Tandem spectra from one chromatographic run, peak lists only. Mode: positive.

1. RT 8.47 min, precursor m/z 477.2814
#1 87.041 ; intensité 537
#2 119.045 ; intensité 537
#3 133.085 ; intensité 701
#4 144.071 ; intensité 1378
#5 210.116 ; intensité 911
#6 217.142 ; intensité 654
#7 221.137 ; intensité 677
#8 232.130 ; intensité 537
#9 267.076 ; intensité 584
#10 298.167 ; intensité 724
#11 435.678 ; intensité 771
#12 451.224 ; intensité 934
#13 467.309 ; intensité 701
#14 468.779 ; intensité 631
#15 474.344 ; intensité 3738
#16 475.282 ; intensité 1121
#17 475.353 ; intensité 1986
#18 477.282 ; intensité 10000

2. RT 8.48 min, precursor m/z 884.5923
#1 89.058 ; intensité 1581
#2 103.047 ; intensité 790
#3 130.040 ; intensité 821
#4 133.087 ; intensité 1033
#5 151.000 ; intensité 912
#6 161.117 ; intensité 942
#7 163.109 ; intensité 729
#8 190.122 ; intensité 881
#9 209.128 ; intensité 760
#10 233.184 ; intensité 1398
#11 321.255 ; intensité 881
#12 402.807 ; intensité 912
#13 503.443 ; intensité 760
#14 529.596 ; intensité 851
#15 833.852 ; intensité 1003
#16 843.983 ; intensité 851
#17 867.562 ; intensité 1915
#18 884.597 ; intensité 10000

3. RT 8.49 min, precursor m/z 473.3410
#1 89.061 ; intensité 2332
#2 93.061 ; intensité 1525
#3 121.063 ; intensité 4126
#4 133.086 ; intensité 3677
#5 177.113 ; intensité 1704
#6 178.115 ; intensité 1390
#7 233.184 ; intensité 1704
#8 260.211 ; intensité 1479
#9 314.676 ; intensité 1345
#10 359.209 ; intensité 2600
#11 360.205 ; intensité 1884
#12 360.240 ; intensité 1614
#13 408.755 ; intensité 1884
#14 417.177 ; intensité 1704
#15 427.319 ; intensité 1525
#16 471.220 ; intensité 2152
#17 471.336 ; intensité 4438
#18 473.343 ; intensité 10000

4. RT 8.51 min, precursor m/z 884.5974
#1 148.979 ; intensité 608
#2 151.095 ; intensité 730
#3 155.068 ; intensité 803
#4 207.138 ; intensité 779
#5 229.142 ; intensité 657
#6 233.180 ; intensité 803
#7 275.254 ; intensité 851
#8 277.216 ; intensité 1411
#9 335.266 ; intensité 681
#10 421.197 ; intensité 949
#11 441.271 ; intensité 851
#12 543.780 ; intensité 632
#13 584.756 ; intensité 779
#14 863.430 ; intensité 681
#15 867.536 ; intensité 730
#16 867.577 ; intensité 1241
#17 868.559 ; intensité 851
#18 884.596 ; intensité 10000

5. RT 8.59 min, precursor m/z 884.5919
#1 89.060 ; intensité 477
#2 115.070 ; intensité 576
#3 133.084 ; intensité 656
#4 147.080 ; intensité 835
#5 167.105 ; intensité 596
#6 171.100 ; intensité 696
#7 210.124 ; intensité 477
#8 215.079 ; intensité 795
#9 233.189 ; intensité 1432
#10 277.217 ; intensité 1670
#11 321.253 ; intensité 497
#12 323.153 ; intensité 517
#13 399.053 ; intensité 557
#14 541.386 ; intensité 596
#15 777.856 ; intensité 497
#16 812.209 ; intensité 537
#17 837.431 ; intensité 497
#18 884.597 ; intensité 10000

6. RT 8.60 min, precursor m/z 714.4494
#1 117.088 ; intensité 345
#2 127.036 ; intensité 365
#3 141.057 ; intensité 223
#4 173.073 ; intensité 345
#5 199.089 ; intensité 717
#6 200.099 ; intensité 318
#7 232.086 ; intensité 271
#8 287.147 ; intensité 710
#9 375.191 ; intensité 338
#10 463.249 ; intensité 230
#11 479.248 ; intensité 291
#12 480.243 ; intensité 277
#13 641.342 ; intensité 284
#14 687.713 ; intensité 244
#15 710.496 ; intensité 284
#16 711.551 ; intensité 325
#17 712.713 ; intensité 237
#18 714.449 ; intensité 10000

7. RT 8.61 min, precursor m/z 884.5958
#1 133.075 ; intensité 808
#2 177.109 ; intensité 1527
#3 191.112 ; intensité 718
#4 209.103 ; intensité 748
#5 233.190 ; intensité 928
#6 271.151 ; intensité 958
#7 277.216 ; intensité 778
#8 306.256 ; intensité 748
#9 383.012 ; intensité 898
#10 437.087 ; intensité 1048
#11 640.267 ; intensité 869
#12 729.416 ; intensité 748
#13 817.451 ; intensité 958
#14 823.297 ; intensité 808
#15 843.989 ; intensité 1198
#16 867.560 ; intensité 898
#17 881.519 ; intensité 808
#18 884.595 ; intensité 10000

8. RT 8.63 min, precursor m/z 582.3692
#1 122.072 ; intensité 254
#2 133.083 ; intensité 344
#3 193.036 ; intensité 263
#4 199.091 ; intensité 344
#5 216.047 ; intensité 254
#6 243.122 ; intensité 353
#7 262.094 ; intensité 299
#8 304.213 ; intensité 254
#9 344.903 ; intensité 245
#10 350.056 ; intensité 290
#11 358.880 ; intensité 326
#12 469.240 ; intensité 380
#13 511.677 ; intensité 317
#14 523.297 ; intensité 272
#15 530.214 ; intensité 263
#16 572.931 ; intensité 380
#17 580.610 ; intensité 254
#18 582.368 ; intensité 10000

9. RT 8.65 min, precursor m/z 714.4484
#1 121.059 ; intensité 256
#2 133.085 ; intensité 314
#3 141.052 ; intensité 209
#4 163.154 ; intensité 193
#5 218.073 ; intensité 298
#6 243.127 ; intensité 199
#7 255.141 ; intensité 235
#8 262.099 ; intensité 199
#9 278.205 ; intensité 251
#10 375.189 ; intensité 329
#11 391.183 ; intensité 219
#12 479.248 ; intensité 246
#13 581.373 ; intensité 209
#14 641.327 ; intensité 235
#15 693.480 ; intensité 261
#16 710.492 ; intensité 261
#17 711.484 ; intensité 476
#18 714.448 ; intensité 10000

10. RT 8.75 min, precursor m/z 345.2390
#1 126.039 ; intensité 288
#2 221.125 ; intensité 206
#3 225.038 ; intensité 257
#4 228.026 ; intensité 360
#5 236.853 ; intensité 257
#6 248.062 ; intensité 247
#7 251.082 ; intensité 257
#8 277.078 ; intensité 206
#9 285.267 ; intensité 185
#10 297.961 ; intensité 134
#11 303.114 ; intensité 144
#12 327.196 ; intensité 688
#13 327.260 ; intensité 206
#14 332.878 ; intensité 247
#15 341.934 ; intensité 175
#16 343.204 ; intensité 873
#17 343.695 ; intensité 1182
#18 345.239 ; intensité 10000

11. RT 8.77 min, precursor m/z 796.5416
#1 89.059 ; intensité 2832
#2 121.063 ; intensité 773
#3 133.085 ; intensité 2118
#4 165.091 ; intensité 658
#5 166.093 ; intensité 715
#6 177.111 ; intensité 801
#7 183.105 ; intensité 415
#8 233.196 ; intensité 1316
#9 259.115 ; intensité 458
#10 277.215 ; intensité 2289
#11 278.220 ; intensité 443
#12 345.218 ; intensité 443
#13 559.376 ; intensité 415
#14 644.842 ; intensité 458
#15 705.084 ; intensité 429
#16 729.453 ; intensité 429
#17 779.523 ; intensité 787
#18 796.545 ; intensité 10000

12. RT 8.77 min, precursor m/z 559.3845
#1 89.061 ; intensité 2163
#2 133.082 ; intensité 6826
#3 150.049 ; intensité 1538
#4 165.096 ; intensité 2260
#5 177.115 ; intensité 2163
#6 178.113 ; intensité 1587
#7 211.129 ; intensité 2595
#8 221.136 ; intensité 3076
#9 233.197 ; intensité 2019
#10 239.150 ; intensité 2307
#11 259.197 ; intensité 1875
#12 270.978 ; intensité 2260
#13 277.214 ; intensité 6152
#14 322.240 ; intensité 2019
#15 447.255 ; intensité 2500
#16 448.260 ; intensité 2404
#17 449.255 ; intensité 1635
#18 559.387 ; intensité 10000

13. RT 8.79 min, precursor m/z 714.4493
#1 101.051 ; intensité 236
#2 117.092 ; intensité 262
#3 213.101 ; intensité 279
#4 217.027 ; intensité 270
#5 232.086 ; intensité 372
#6 233.187 ; intensité 304
#7 255.149 ; intensité 338
#8 259.107 ; intensité 532
#9 285.177 ; intensité 346
#10 287.145 ; intensité 608
#11 375.195 ; intensité 414
#12 463.240 ; intensité 346
#13 479.246 ; intensité 464
#14 682.168 ; intensité 338
#15 710.490 ; intensité 346
#16 711.468 ; intensité 245
#17 711.509 ; intensité 506
#18 714.447 ; intensité 10000

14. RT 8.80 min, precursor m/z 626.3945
#1 131.069 ; intensité 189
#2 143.086 ; intensité 228
#3 171.058 ; intensité 386
#4 199.091 ; intensité 889
#5 215.075 ; intensité 252
#6 238.145 ; intensité 260
#7 259.114 ; intensité 535
#8 288.149 ; intensité 268
#9 303.145 ; intensité 197
#10 304.152 ; intensité 220
#11 336.147 ; intensité 205
#12 340.935 ; intensité 197
#13 347.153 ; intensité 299
#14 456.673 ; intensité 260
#15 458.734 ; intensité 212
#16 623.370 ; intensité 386
#17 623.434 ; intensité 354
#18 626.394 ; intensité 10000

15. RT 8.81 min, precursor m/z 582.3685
#1 405.207 ; intensité 372
#2 419.186 ; intensité 607
#3 419.220 ; intensité 428
#4 432.200 ; intensité 411
#5 433.202 ; intensité 435
#6 433.242 ; intensité 352
#7 434.206 ; intensité 479
#8 447.217 ; intensité 1255
#9 448.219 ; intensité 666
#10 462.246 ; intensité 331
#11 507.231 ; intensité 459
#12 535.269 ; intensité 10000
#13 536.274 ; intensité 6444
#14 537.278 ; intensité 1149
#15 579.261 ; intensité 621
#16 580.260 ; intensité 548
#17 582.368 ; intensité 4669

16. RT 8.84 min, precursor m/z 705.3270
#1 87.042 ; intensité 551
#2 89.059 ; intensité 992
#3 133.086 ; intensité 1637
#4 233.187 ; intensité 1899
#5 239.149 ; intensité 416
#6 277.215 ; intensité 1908
#7 389.142 ; intensité 416
#8 447.224 ; intensité 840
#9 455.165 ; intensité 416
#10 475.208 ; intensité 857
#11 476.220 ; intensité 416
#12 535.227 ; intensité 1103
#13 608.261 ; intensité 10000
#14 609.267 ; intensité 3240
#15 610.268 ; intensité 1119
#16 691.467 ; intensité 1179
#17 692.464 ; intensité 500
#18 705.322 ; intensité 483

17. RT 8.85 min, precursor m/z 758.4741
#1 127.032 ; intensité 355
#2 155.070 ; intensité 248
#3 210.924 ; intensité 257
#4 217.101 ; intensité 337
#5 227.121 ; intensité 364
#6 233.190 ; intensité 372
#7 315.176 ; intensité 301
#8 375.199 ; intensité 301
#9 392.651 ; intensité 328
#10 419.229 ; intensité 310
#11 429.031 ; intensité 310
#12 435.215 ; intensité 355
#13 463.253 ; intensité 390
#14 467.673 ; intensité 293
#15 548.683 ; intensité 248
#16 699.381 ; intensité 301
#17 754.528 ; intensité 399
#18 758.475 ; intensité 10000

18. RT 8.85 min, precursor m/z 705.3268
#1 89.059 ; intensité 1011
#2 121.065 ; intensité 380
#3 133.085 ; intensité 452
#4 147.080 ; intensité 431
#5 177.123 ; intensité 375
#6 233.187 ; intensité 842
#7 234.195 ; intensité 329
#8 277.215 ; intensité 1858
#9 447.219 ; intensité 570
#10 475.211 ; intensité 1165
#11 476.210 ; intensité 406
#12 535.230 ; intensité 811
#13 549.244 ; intensité 462
#14 608.263 ; intensité 10000
#15 609.264 ; intensité 4600
#16 610.265 ; intensité 1022
#17 691.458 ; intensité 1720
#18 692.460 ; intensité 796

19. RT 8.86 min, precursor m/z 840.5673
#1 89.059 ; intensité 729
#2 119.050 ; intensité 569
#3 121.062 ; intensité 977
#4 177.114 ; intensité 947
#5 221.134 ; intensité 423
#6 225.114 ; intensité 539
#7 231.928 ; intensité 525
#8 233.193 ; intensité 1195
#9 233.755 ; intensité 452
#10 275.203 ; intensité 743
#11 278.230 ; intensité 481
#12 415.018 ; intensité 364
#13 635.198 ; intensité 423
#14 657.175 ; intensité 408
#15 823.531 ; intensité 1560
#16 824.555 ; intensité 641
#17 825.537 ; intensité 423
#18 840.566 ; intensité 10000

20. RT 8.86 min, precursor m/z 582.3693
#1 171.056 ; intensité 450
#2 244.123 ; intensité 244
#3 246.101 ; intensité 534
#4 260.132 ; intensité 244
#5 418.181 ; intensité 259
#6 430.172 ; intensité 366
#7 433.197 ; intensité 405
#8 448.226 ; intensité 580
#9 461.228 ; intensité 252
#10 489.268 ; intensité 321
#11 509.279 ; intensité 565
#12 513.201 ; intensité 267
#13 529.104 ; intensité 252
#14 535.271 ; intensité 5098
#15 536.272 ; intensité 2869
#16 537.283 ; intensité 420
#17 562.406 ; intensité 382
#18 582.366 ; intensité 10000

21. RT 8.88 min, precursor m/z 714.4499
#1 171.069 ; intensité 417
#2 175.135 ; intensité 284
#3 199.091 ; intensité 337
#4 243.117 ; intensité 275
#5 248.107 ; intensité 266
#6 262.101 ; intensité 328
#7 273.142 ; intensité 266
#8 287.145 ; intensité 426
#9 288.148 ; intensité 293
#10 375.198 ; intensité 311
#11 435.226 ; intensité 302
#12 463.254 ; intensité 470
#13 479.249 ; intensité 293
#14 485.091 ; intensité 337
#15 646.332 ; intensité 311
#16 710.501 ; intensité 692
#17 711.495 ; intensité 337
#18 714.447 ; intensité 10000

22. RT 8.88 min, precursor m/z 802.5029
#1 149.100 ; intensité 403
#2 178.988 ; intensité 566
#3 184.073 ; intensité 388
#4 199.099 ; intensité 373
#5 200.101 ; intensité 373
#6 247.068 ; intensité 373
#7 275.143 ; intensité 552
#8 278.207 ; intensité 432
#9 287.148 ; intensité 566
#10 329.200 ; intensité 388
#11 431.153 ; intensité 403
#12 436.850 ; intensité 432
#13 469.242 ; intensité 462
#14 479.233 ; intensité 1058
#15 535.279 ; intensité 522
#16 730.402 ; intensité 596
#17 798.544 ; intensité 1550
#18 802.504 ; intensité 10000

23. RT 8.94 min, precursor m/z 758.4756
#1 121.047 ; intensité 341
#2 133.084 ; intensité 297
#3 149.093 ; intensité 330
#4 162.139 ; intensité 385
#5 171.065 ; intensité 308
#6 188.062 ; intensité 396
#7 226.051 ; intensité 341
#8 271.156 ; intensité 451
#9 287.144 ; intensité 836
#10 347.185 ; intensité 363
#11 419.230 ; intensité 506
#12 420.224 ; intensité 341
#13 507.300 ; intensité 473
#14 621.214 ; intensité 308
#15 737.495 ; intensité 330
#16 754.524 ; intensité 1617
#17 755.520 ; intensité 451
#18 758.471 ; intensité 10000

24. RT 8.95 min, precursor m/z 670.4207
#1 134.088 ; intensité 273
#2 243.119 ; intensité 253
#3 257.002 ; intensité 219
#4 262.102 ; intensité 239
#5 271.148 ; intensité 266
#6 326.100 ; intensité 198
#7 331.176 ; intensité 239
#8 391.192 ; intensité 273
#9 419.222 ; intensité 239
#10 431.223 ; intensité 314
#11 435.217 ; intensité 246
#12 449.514 ; intensité 198
#13 481.341 ; intensité 191
#14 497.262 ; intensité 239
#15 597.320 ; intensité 239
#16 632.267 ; intensité 219
#17 667.473 ; intensité 696
#18 670.418 ; intensité 10000

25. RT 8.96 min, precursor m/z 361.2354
#1 182.035 ; intensité 251
#2 233.043 ; intensité 479
#3 274.290 ; intensité 1050
#4 275.148 ; intensité 594
#5 285.904 ; intensité 434
#6 287.044 ; intensité 548
#7 315.046 ; intensité 411
#8 328.888 ; intensité 548
#9 342.176 ; intensité 297
#10 359.222 ; intensité 1119
#11 361.231 ; intensité 10000

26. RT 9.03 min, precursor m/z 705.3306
#1 87.046 ; intensité 685
#2 89.059 ; intensité 2651
#3 133.085 ; intensité 2231
#4 147.081 ; intensité 949
#5 165.089 ; intensité 822
#6 191.106 ; intensité 646
#7 233.187 ; intensité 1810
#8 259.209 ; intensité 783
#9 277.216 ; intensité 1184
#10 447.220 ; intensité 734
#11 475.211 ; intensité 1399
#12 476.235 ; intensité 724
#13 536.251 ; intensité 685
#14 608.263 ; intensité 10000
#15 609.266 ; intensité 3875
#16 691.470 ; intensité 1722
#17 692.466 ; intensité 822
#18 702.473 ; intensité 685

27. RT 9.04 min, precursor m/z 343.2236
#1 115.036 ; intensité 537
#2 171.905 ; intensité 328
#3 233.065 ; intensité 508
#4 240.246 ; intensité 627
#5 242.066 ; intensité 925
#6 250.189 ; intensité 687
#7 252.932 ; intensité 597
#8 281.128 ; intensité 806
#9 283.086 ; intensité 865
#10 299.177 ; intensité 508
#11 327.197 ; intensité 537
#12 343.226 ; intensité 10000

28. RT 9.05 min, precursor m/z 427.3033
#1 89.059 ; intensité 989
#2 121.068 ; intensité 1025
#3 131.083 ; intensité 848
#4 133.083 ; intensité 2791
#5 172.993 ; intensité 1131
#6 194.948 ; intensité 742
#7 209.118 ; intensité 954
#8 233.190 ; intensité 1731
#9 271.148 ; intensité 1201
#10 277.216 ; intensité 919
#11 315.178 ; intensité 10000
#12 316.179 ; intensité 883
#13 317.192 ; intensité 778
#14 326.154 ; intensité 1343
#15 333.049 ; intensité 954
#16 410.237 ; intensité 883
#17 417.241 ; intensité 1096
#18 427.305 ; intensité 2969

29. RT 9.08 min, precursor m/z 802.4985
#1 121.062 ; intensité 420
#2 243.114 ; intensité 582
#3 246.110 ; intensité 453
#4 315.186 ; intensité 711
#5 343.192 ; intensité 469
#6 371.241 ; intensité 420
#7 380.772 ; intensité 469
#8 432.934 ; intensité 469
#9 534.233 ; intensité 420
#10 547.350 ; intensité 518
#11 551.304 ; intensité 987
#12 616.629 ; intensité 518
#13 729.403 ; intensité 614
#14 798.395 ; intensité 501
#15 798.544 ; intensité 1358
#16 799.544 ; intensité 437
#17 800.136 ; intensité 469
#18 802.501 ; intensité 10000

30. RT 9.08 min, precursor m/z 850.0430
#1 176.995 ; intensité 729
#2 206.876 ; intensité 638
#3 207.919 ; intensité 569
#4 299.920 ; intensité 775
#5 376.847 ; intensité 1025
#6 507.279 ; intensité 1048
#7 552.873 ; intensité 660
#8 675.288 ; intensité 684
#9 675.973 ; intensité 1025
#10 721.305 ; intensité 615
#11 807.996 ; intensité 4919
#12 809.005 ; intensité 1025
#13 810.012 ; intensité 1093
#14 845.516 ; intensité 3918
#15 846.525 ; intensité 10000
#16 847.538 ; intensité 4146
#17 848.538 ; intensité 660
#18 850.044 ; intensité 934

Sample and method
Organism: Citrus sinensis
Mass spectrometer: maXis 4G
Extract: ethanol (100%)
Material: leaf
Project: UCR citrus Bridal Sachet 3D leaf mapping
